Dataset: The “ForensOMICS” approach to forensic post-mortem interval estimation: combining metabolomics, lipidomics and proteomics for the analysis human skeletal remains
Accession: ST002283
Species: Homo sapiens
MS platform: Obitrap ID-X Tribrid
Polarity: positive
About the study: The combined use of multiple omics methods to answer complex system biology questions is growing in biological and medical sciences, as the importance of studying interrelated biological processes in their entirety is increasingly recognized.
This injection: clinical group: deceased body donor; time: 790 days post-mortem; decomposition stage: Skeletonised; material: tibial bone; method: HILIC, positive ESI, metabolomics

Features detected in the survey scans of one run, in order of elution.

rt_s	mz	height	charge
542	352.8967	8.6e4	-
542	556.8579	8.2e4	-
542	424.8961	7.3e4	-
542	488.8712	7.3e4	-
542	579.9259	6.5e4	-
542	760.8198	5.9e4	-
542	560.8701	5.6e4	-
542	160.0963	5.5e4	-
542	349.8913	1.0e5	-
543	272.1596	1.9e5	-
543	314.1337	1.9e5	-
543	281.9037	1.8e5	-
543	306.8937	7.8e4	-
543	401.1847	7.6e4	-
543	189.1228	7.8e4	-
545	463.1906	8.1e4	-
545	441.2085	6.5e4	1
545	589.3065	6.3e4	1
545	323.1682	2.0e5	-
545	141.0654	1.4e5	-
545	301.1863	1.2e5	-
545	333.1525	6.3e4	-
545	257.1601	6.2e4	-
546	388.2188	5.0e4	-
546	429.2450	1.2e5	1
547	130.1586	3.3e5	-
547	133.1331	2.8e5	-
547	703.5057	2.1e5	-
547	451.2271	2.0e5	1
547	769.5449	1.5e5	-
547	414.2342	1.5e5	1
547	689.4901	1.1e5	-
547	286.1754	1.0e5	-
547	421.2169	9.6e4	-
547	371.2284	9.4e4	-
547	660.4831	8.4e4	-
547	556.3081	8.2e4	-
547	601.9398	7.4e4	-
547	169.1694	7.4e4	-
547	808.3941	7.1e4	-
547	830.3758	7.1e4	-
547	399.2346	6.5e4	-
547	294.1438	5.9e4	-
547	904.6901	5.8e4	1
547	668.4807	5.1e4	-
549	160.0340	7.9e4	-
549	361.1535	5.6e4	-
549	239.1109	6.1e4	-
550	392.1903	2.4e5	1
550	273.1662	2.2e5	1
550	293.1577	1.1e5	-
550	492.2536	9.9e4	1
550	279.1332	8.5e4	-
550	518.2686	6.9e4	-
550	342.2127	5.6e4	-
550	270.1553	3.4e5	1
550	182.0895	1.8e5	-
550	380.1903	1.6e5	1
550	370.2083	1.5e5	1
550	271.1757	1.5e5	1
551	143.0811	5.5e4	-
551	426.1980	2.5e5	1
552	471.2552	6.8e4	-
553	498.3027	5.9e4	-
553	712.3972	5.8e4	1
553	398.2393	5.2e4	-
553	369.2130	2.6e5	-
553	343.1970	2.3e5	1
553	448.1796	2.2e5	-
553	130.0858	1.3e5	-
553	125.9858	1.3e5	-
553	335.1685	1.0e5	-
553	504.2534	9.3e4	-
553	398.2873	7.7e4	-
553	391.1966	7.0e4	-
553	188.1388	6.4e4	-
553	422.1642	6.4e4	-
553	520.2842	6.3e4	-
553	724.3974	6.1e4	1
553	313.1862	6.0e4	-
553	182.0806	5.2e4	-
554	173.4616	6.7e4	-
555	357.0075	9.7e4	-
555	205.0676	2.9e5	1
555	325.9662	2.7e5	-
555	282.0024	1.7e5	-
555	393.9540	1.7e5	-
555	324.1634	1.6e5	1
555	440.0581	1.6e5	1
555	418.0763	1.1e5	1
555	400.2186	1.0e5	1
555	432.2211	9.6e4	-
555	303.9844	8.2e4	-
555	309.1525	8.1e4	-
555	353.1425	8.0e4	-
555	484.0218	7.2e4	-
555	267.0380	7.1e4	-
555	289.0198	6.7e4	-
555	479.1852	6.5e4	-
555	410.2392	5.0e4	-
555	375.1636	4.9e4	-
556	264.1311	2.6e5	1
556	242.1492	2.0e5	1
556	336.1633	1.1e5	-
556	314.1813	7.7e4	-
556	456.2445	5.3e4	-
557	433.2161	1.7e5	1
557	411.2346	8.3e4	1
557	365.1793	6.7e4	-
558	340.1973	2.7e5	1
558	461.9414	6.2e4	-
558	201.2400	5.1e4	-
558	421.2165	7.4e4	-
558	411.1869	7.2e4	-
558	196.1051	6.3e4	-
558	610.2810	6.1e4	-
558	246.1441	5.8e4	-
558	357.2127	5.4e4	-
558	600.3335	5.3e4	-
558	555.3230	5.1e4	-
558	214.2523	5.0e4	-
560	463.2268	1.1e5	-
560	385.2193	6.1e4	-
560	627.3449	5.8e4	-
560	441.2447	5.2e4	-
561	497.2707	1.5e5	-
562	245.1488	1.8e5	-
562	213.1228	1.7e5	-
562	173.4608	1.4e5	-
562	513.2288	1.3e5	1
562	244.1106	5.9e4	-
563	304.1317	5.9e4	-
563	524.2925	5.6e4	-
563	214.1292	2.2e5	-
563	529.2964	7.1e4	1
564	243.1444	2.2e5	1
564	216.1336	5.6e4	-
565	265.1263	3.4e5	1
565	329.1810	2.3e5	1
565	464.1742	1.3e5	-
565	238.1155	1.1e5	-
565	129.1018	1.0e5	-
565	498.2750	6.2e4	-
565	487.2500	6.0e4	-
565	167.1538	5.8e4	-
565	637.4664	1.6e5	-
565	426.2341	7.8e4	-
565	472.2755	6.1e4	-
566	335.2180	1.8e5	1
566	414.2340	9.9e4	-
566	194.0895	9.5e4	-
566	393.2092	6.4e4	-
566	724.3969	5.8e4	-
566	561.2264	5.0e4	1
566	244.2125	9.7e4	-
566	172.1076	7.4e4	-
567	174.1232	1.6e5	-
567	267.1421	1.2e5	-
567	350.1794	8.7e4	-
567	228.1336	8.4e4	-
567	328.1967	6.2e4	-
567	196.1052	5.2e4	-
568	286.1866	3.1e5	1
568	539.2444	2.1e5	1
568	400.2185	1.5e5	1
568	245.1601	1.4e5	-
568	463.2271	9.5e4	-
568	173.4615	8.7e4	-
568	290.1703	5.9e4	-
568	127.0862	5.5e4	-
568	269.1600	5.2e4	-
568	731.4561	5.1e4	-
569	542.2918	1.1e5	1
569	242.1492	6.9e4	-
569	427.2404	4.9e4	-
569	272.1597	1.9e5	-
569	471.2551	1.1e5	1
569	522.2633	9.1e4	1
569	366.1745	8.9e4	-
570	430.9128	1.7e5	1
570	158.9636	1.7e5	-
570	498.9001	1.1e5	-
570	294.9380	7.9e4	-
570	420.8845	5.1e4	-
571	246.1440	1.2e5	-
572	126.0545	3.0e5	-
572	118.0858	2.8e5	-
572	335.1680	2.3e5	-
572	362.9256	1.9e5	-
572	313.1861	1.3e5	-
572	175.1071	1.2e5	-
572	356.2034	1.1e5	-
572	623.4504	1.1e5	-
572	216.9220	8.8e4	-
572	483.2188	8.6e4	-
572	371.2397	8.5e4	-
572	566.8868	8.2e4	-
572	394.2078	7.6e4	1
572	500.2819	5.8e4	-
572	356.9087	5.4e4	-
